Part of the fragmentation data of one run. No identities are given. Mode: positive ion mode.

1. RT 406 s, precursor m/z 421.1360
111.093   36.7
149.027   36.7
183.080   21.8
200.070   27.6
250.066   25.0
291.141   21.8
331.156   26.1
333.187   20.7
341.018   26.1
380.189   100.0
391.194   53.7
403.161   32.4
403.230   31.4
403.246   33.0

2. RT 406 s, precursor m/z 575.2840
152.077   20.7
265.143   17.1
293.134   16.4
301.065   19.7
331.700   21.7
370.676   21.7
407.120   28.9
418.280   21.0
460.332   14.8
476.266   16.4
485.887   22.7
545.290   15.4
557.458   23.0
575.280   100.0

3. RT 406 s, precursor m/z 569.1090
83.089   10.3
105.070   8.5
167.090   13.2
168.110   13.0
207.063   10.3
229.049   100.0
301.116   12.6
395.086   10.3
413.124   42.4
435.114   11.0
453.122   30.0
466.240   9.0
509.234   10.1
511.150   8.3

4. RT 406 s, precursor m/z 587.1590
97.034   10.1
149.023   29.2
187.127   9.1
189.049   9.6
207.070   100.0
208.069   11.0
247.092   9.4
287.172   18.1
288.181   9.9
321.143   11.3
365.132   10.2
413.119   9.1
440.276   10.7
502.741   18.1

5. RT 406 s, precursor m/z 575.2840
196.950   20.2
240.105   18.9
268.216   21.5
311.253   29.4
341.152   18.0
370.261   25.9
432.848   18.0
443.367   29.0
453.355   23.3
504.397   18.0
529.206   23.7
539.144   26.8
545.319   18.4
575.290   100.0

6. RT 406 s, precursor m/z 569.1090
135.062   29.1
149.026   48.9
207.063   92.0
229.049   100.0
261.139   29.1
389.267   37.1
409.504   29.8
413.120   36.4
413.138   37.1
453.122   53.6
509.181   30.5
511.152   28.5
523.105   28.5
547.316   29.8

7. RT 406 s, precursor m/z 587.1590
87.044   10.0
100.113   14.3
149.023   40.0
157.049   14.9
189.052   25.2
207.066   100.0
247.101   18.1
265.109   10.8
277.071   10.6
287.177   20.1
413.123   19.3
454.335   10.2
528.635   10.4
587.165   12.3

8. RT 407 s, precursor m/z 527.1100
114.089   4.2
149.024   17.6
166.128   4.4
178.095   5.4
207.061   8.2
265.109   100.0
266.114   8.5
380.247   4.1
465.870   7.0

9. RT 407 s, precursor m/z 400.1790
99.044   87.3
100.114   71.3
117.064   44.7
148.050   100.0
166.127   44.7
190.175   43.6
207.085   45.8
218.136   54.2
228.200   43.6
243.122   44.7
359.208   93.7
359.742   76.6
383.273   51.1
384.266   83.0

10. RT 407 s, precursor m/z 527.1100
149.020   6.2
149.033   5.7
207.066   20.1
265.107   100.0
266.112   12.2
415.842   4.5

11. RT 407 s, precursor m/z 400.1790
55.021   55.2
99.046   100.0
114.093   58.7
115.100   61.0
149.016   50.5
158.026   56.3
212.099   66.9
215.100   70.5
252.052   49.3
337.248   46.9
341.280   48.1
359.139   46.9
361.204   46.9
383.200   46.9

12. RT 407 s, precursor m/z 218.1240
72.943   10.3
80.014   11.1
91.052   42.8
91.057   100.0
115.032   14.7
119.087   8.1
131.085   8.7
136.074   16.1
141.019   8.3
144.084   18.5
158.098   8.7
162.093   44.1
173.058   12.1
200.123   9.1

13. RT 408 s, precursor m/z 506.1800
149.023   49.4
207.065   50.3
208.072   4.5
265.107   100.0
266.110   6.4

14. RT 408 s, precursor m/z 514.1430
149.023   58.0
150.032   43.5
207.062   26.4
207.070   34.5
208.066   39.4
209.070   34.1
265.109   100.0
266.112   82.5
267.107   50.9
267.118   78.7
268.116   82.9
268.129   32.8
290.096   24.5
447.282   22.0

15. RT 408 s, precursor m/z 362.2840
91.053   18.2
114.088   6.0
173.103   5.6
177.956   9.3
181.134   100.0
219.081   7.3
270.245   29.7
270.258   9.1
281.091   7.5
310.260   6.3
316.242   5.7
321.152   5.9
345.198   8.4
345.221   12.9

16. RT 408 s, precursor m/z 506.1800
149.024   48.3
207.066   51.8
265.107   100.0
266.111   10.6

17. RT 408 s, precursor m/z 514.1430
149.023   45.5
207.066   29.4
208.066   13.1
210.073   18.1
247.057   10.4
248.059   12.1
265.105   49.5
266.114   100.0
267.110   39.9
267.121   35.8
268.115   50.3
288.096   10.6
321.276   12.4
418.677   16.8

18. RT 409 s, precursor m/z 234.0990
115.051   10.6
115.059   20.4
122.055   9.6
122.061   14.6
128.065   10.4
131.088   10.4
140.052   16.8
142.066   100.0
150.089   15.5
150.095   18.7
150.134   11.9
192.141   65.4
205.093   14.1
219.106   14.5

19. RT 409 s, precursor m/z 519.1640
114.098   8.3
202.103   9.3
207.059   6.9
255.081   8.3
265.104   23.1
305.100   81.1
306.111   7.2
320.305   6.9
323.150   8.0
336.233   6.8
429.358   10.5
431.211   8.6
483.226   11.3
519.170   100.0

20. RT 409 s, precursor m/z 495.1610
114.089   12.5
149.023   29.9
207.065   32.4
253.138   10.0
265.076   9.1
265.107   100.0
266.110   16.3
266.119   16.9
289.120   14.3
290.129   14.6
437.149   18.4
454.113   13.5
454.128   14.6
495.166   12.8

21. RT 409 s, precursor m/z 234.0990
91.055   14.5
115.054   54.8
122.060   17.3
122.065   32.7
128.018   15.1
140.053   16.2
142.067   100.0
149.118   11.1
150.100   14.2
175.064   18.1
192.139   13.2
204.093   11.6
206.095   14.3
218.099   11.5

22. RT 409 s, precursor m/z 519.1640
114.091   26.5
148.083   18.8
149.022   21.2
265.104   49.5
265.116   34.6
277.072   27.7
295.130   21.2
305.088   21.5
305.103   100.0
305.120   19.6
323.143   27.7
345.136   36.5
403.173   36.5
489.265   25.7

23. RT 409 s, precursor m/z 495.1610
121.034   8.4
149.020   15.6
149.028   11.5
207.068   55.7
231.092   35.7
246.115   10.8
265.106   100.0
265.116   42.0
266.119   9.2
271.120   20.7
415.269   8.8
437.149   18.3
454.128   11.7
465.210   11.3

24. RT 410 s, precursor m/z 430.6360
114.098   35.6
139.120   13.6
148.121   16.1
149.023   100.0
150.028   16.1
150.054   16.6
207.069   50.5
234.178   20.5
290.003   19.0
303.741   15.6
305.271   18.3
314.223   16.1
349.144   27.5
389.169   18.0

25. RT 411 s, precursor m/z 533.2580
147.084   33.8
207.063   57.8
209.080   31.6
223.100   34.3
263.121   34.9
265.102   29.5
265.113   74.4
415.004   52.0
417.017   31.1
466.872   34.3
473.727   58.4
483.847   40.2
524.284   39.7
533.254   100.0

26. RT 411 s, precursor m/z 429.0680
147.009   92.3
149.024   81.9
189.055   36.5
198.157   34.8
205.048   100.0
207.067   80.3
208.106   35.3
248.727   58.6
265.257   34.8
353.062   34.8
373.287   35.3
373.303   40.9
388.237   39.2
389.205   51.1

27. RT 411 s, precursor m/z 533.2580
114.090   53.0
149.024   48.1
204.992   35.4
207.071   100.0
263.090   29.6
265.108   74.2
331.158   31.3
343.199   25.5
429.257   29.6
470.221   29.0
474.377   34.2
504.272   42.6
504.806   34.2
524.295   35.9

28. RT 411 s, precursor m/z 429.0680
100.116   20.9
147.010   43.7
149.024   100.0
165.026   23.8
190.058   14.1
205.043   32.6
205.057   17.5
205.070   19.4
206.117   15.1
207.064   69.1
231.115   17.2
341.237   17.5
353.062   17.8
373.279   18.5

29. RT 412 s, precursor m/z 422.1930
107.092   83.1
115.056   57.1
115.130   51.9
171.110   50.7
177.095   54.5
189.129   53.2
192.190   100.0
278.137   54.5
281.185   49.3
291.143   67.5
340.224   49.3
341.189   66.2
349.141   62.3
363.138   53.2

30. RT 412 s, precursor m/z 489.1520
89.061   9.1
149.025   53.4
161.063   7.3
191.100   7.0
203.189   6.5
206.128   7.0
207.065   100.0
208.062   6.1
265.105   15.4
265.119   6.2
346.213   6.2
352.146   9.1
389.807   7.7
408.064   7.0

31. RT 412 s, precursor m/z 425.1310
99.042   4.2
114.094   5.2
156.107   9.8
171.001   5.0
173.104   4.7
209.155   5.7
219.102   4.4
247.058   100.0
248.063   8.5
305.111   6.5
309.072   5.3
367.112   8.1
368.132   7.2
368.145   5.1

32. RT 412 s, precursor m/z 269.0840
105.071   63.1
122.111   49.2
135.123   46.2
146.069   75.4
147.113   58.5
160.111   47.7
172.113   49.2
183.033   47.7
202.113   52.3
209.070   58.5
212.146   60.0
228.149   100.0
251.165   69.3
253.181   70.8

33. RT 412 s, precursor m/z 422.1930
99.041   50.3
149.022   54.0
155.135   100.0
189.148   44.6
197.018   44.6
199.079   66.2
207.064   59.5
244.120   52.7
277.172   52.7
323.055   54.0
323.194   50.0
337.035   45.9
353.216   52.7
377.190   70.8

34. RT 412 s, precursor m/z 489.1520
149.024   81.5
165.096   5.0
175.115   5.6
189.065   8.1
207.068   100.0
229.070   7.5
265.103   17.2
265.111   17.7
265.122   7.4
268.721   9.4
297.144   5.2
359.198   4.9
360.150   4.9
471.186   5.6

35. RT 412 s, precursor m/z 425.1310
81.072   4.4
219.099   6.3
247.058   100.0
248.061   8.1
248.074   4.7
367.118   5.3

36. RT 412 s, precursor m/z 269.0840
108.084   72.3
109.106   52.4
117.143   50.7
119.089   50.7
149.024   70.5
163.108   48.8
164.984   57.9
186.130   92.3
189.060   74.2
197.058   50.7
224.121   100.0
241.079   59.7
245.100   79.6
252.185   61.5

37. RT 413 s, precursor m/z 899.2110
411.039   1.1
469.083   14.8
470.084   1.7
675.136   0.8
899.206   100.0

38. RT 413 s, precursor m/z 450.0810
149.025   87.4
189.057   14.4
204.979   11.3
204.988   8.6
207.066   85.9
208.070   8.7
265.107   21.2
297.037   16.6
352.998   100.0
354.002   15.0
355.079   16.1
411.036   25.4
411.051   15.9
412.051   9.2

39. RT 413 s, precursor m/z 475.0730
114.095   6.7
149.025   8.4
166.133   4.6
171.006   25.6
210.151   5.0
210.997   8.6
229.048   57.9
251.029   17.0
265.104   20.1
265.118   21.1
269.041   7.0
359.018   32.0
417.057   100.0
418.062   12.4

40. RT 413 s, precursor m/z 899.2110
411.043   0.6
469.082   14.3
470.083   1.9
899.206   100.0

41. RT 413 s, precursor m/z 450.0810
121.025   7.1
149.024   79.4
189.057   13.5
204.981   9.6
207.065   52.1
208.071   12.4
265.109   18.7
297.035   8.9
297.045   20.1
352.997   100.0
354.005   12.7
355.089   8.7
411.040   30.5
412.042   8.9

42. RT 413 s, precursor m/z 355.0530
149.023   53.0
189.055   7.9
297.039   100.0
298.044   13.6

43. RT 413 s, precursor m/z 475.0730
171.007   17.1
189.050   6.2
207.065   19.3
210.997   9.5
229.047   59.4
251.024   9.7
265.104   18.7
265.116   21.2
269.033   7.2
269.045   17.1
359.018   29.3
373.071   6.5
417.057   100.0
418.066   15.0

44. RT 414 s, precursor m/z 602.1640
149.024   44.4
207.065   100.0
247.053   13.9
265.107   60.4
275.085   26.5
355.079   16.1
359.086   14.2
387.120   32.9
411.048   15.7
413.123   16.9
453.069   15.7
469.081   91.6
470.088   16.8
509.139   37.5

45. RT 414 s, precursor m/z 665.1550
149.024   14.0
207.066   56.0
208.071   7.6
265.111   35.8
309.056   5.0
352.998   4.7
355.082   18.8
413.126   26.2
414.129   11.5
450.096   5.6
450.115   12.3
469.082   100.0
470.089   21.8
617.095   10.3

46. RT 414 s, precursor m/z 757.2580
327.141   58.9
453.114   100.0
454.119   17.2
757.261   7.9

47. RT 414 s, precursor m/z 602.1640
149.023   37.4
207.067   100.0
208.070   11.4
247.067   15.9
265.109   42.2
266.114   7.3
275.083   20.0
355.085   14.9
387.115   29.6
413.122   19.9
469.081   73.4
470.086   15.4
509.135   25.5
510.146   7.0

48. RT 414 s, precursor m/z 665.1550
149.028   23.6
207.068   46.4
207.081   7.6
265.102   17.4
265.114   10.4
355.096   10.9
411.035   8.2
413.124   20.0
450.105   16.3
456.682   7.7
469.080   100.0
470.089   7.3
618.104   8.6
665.164   16.7

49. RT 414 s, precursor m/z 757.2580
327.141   67.9
328.146   6.8
453.114   100.0
454.117   19.6
757.260   7.2

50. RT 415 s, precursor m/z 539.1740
149.023   47.8
207.066   100.0
212.009   27.3
240.038   81.2
265.108   44.1
268.073   75.3
275.081   19.2
275.091   23.0
294.242   21.4
296.100   78.3
311.272   19.9
324.134   36.9
343.104   19.5
522.428   25.9

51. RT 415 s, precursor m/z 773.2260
411.043   10.5
469.081   70.7
470.090   12.3
639.139   23.2
640.143   7.2
681.153   2.9
773.234   100.0

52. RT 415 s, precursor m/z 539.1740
149.024   44.2
207.066   100.0
212.008   34.5
225.045   12.4
240.040   59.7
246.066   21.1
247.054   16.4
265.106   32.9
268.070   64.1
275.085   31.8
296.100   56.4
324.132   18.5
343.109   12.4
509.136   33.3

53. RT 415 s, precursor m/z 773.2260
411.043   10.8
469.081   84.7
470.085   14.1
639.141   21.4
640.143   5.8
755.229   3.7
773.232   100.0

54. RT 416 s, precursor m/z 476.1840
167.010   13.4
180.000   39.7
189.004   32.5
208.032   34.3
212.008   100.0
217.037   26.1
225.046   14.6
236.062   32.5
240.039   91.3
245.067   10.3
268.071   65.5
283.086   11.7
296.103   23.6
343.106   16.8

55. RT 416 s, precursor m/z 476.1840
167.014   12.3
180.000   40.6
189.006   31.9
208.031   31.2
212.007   80.0
217.036   20.9
225.044   17.8
236.062   28.9
240.040   100.0
245.069   17.4
268.071   61.8
287.046   12.6
296.101   20.1
343.103   14.6

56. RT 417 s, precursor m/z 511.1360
149.023   19.9
149.033   20.9
207.067   84.6
229.048   12.5
247.058   22.8
247.100   8.0
265.108   100.0
266.112   13.5
287.083   10.9
287.097   9.1
305.097   37.1
363.138   36.7
453.114   29.6
453.133   8.9

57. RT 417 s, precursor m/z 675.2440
349.124   100.0
350.132   10.4

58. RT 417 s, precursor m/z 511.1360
149.025   31.5
175.118   17.6
207.065   74.3
247.058   30.7
265.105   100.0
265.119   38.7
266.114   30.7
287.088   22.7
305.089   24.0
305.105   44.9
363.144   77.0
364.169   16.1
453.120   24.0
511.135   54.5

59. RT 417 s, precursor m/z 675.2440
217.123   6.2
250.070   5.7
327.141   7.2
347.097   6.5
349.124   100.0
349.141   27.1
350.125   8.4
371.099   5.9
447.720   8.8
452.149   8.7
627.784   8.1
630.323   5.4
633.565   6.6
675.238   18.2

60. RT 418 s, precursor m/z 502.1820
121.074   8.9
127.085   20.2
229.049   8.0
305.111   9.8
331.099   10.0
331.115   30.2
331.128   11.5
403.100   100.0
403.309   10.4
438.083   8.0
444.158   12.1
444.174   9.1
462.231   13.2
484.306   11.8

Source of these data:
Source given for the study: cover crops
Preparation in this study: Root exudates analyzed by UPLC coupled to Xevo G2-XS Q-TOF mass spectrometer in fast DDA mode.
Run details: material: root exudate
Dataset: CoverCrop RootExudates LCMS/MS DDA
MassIVE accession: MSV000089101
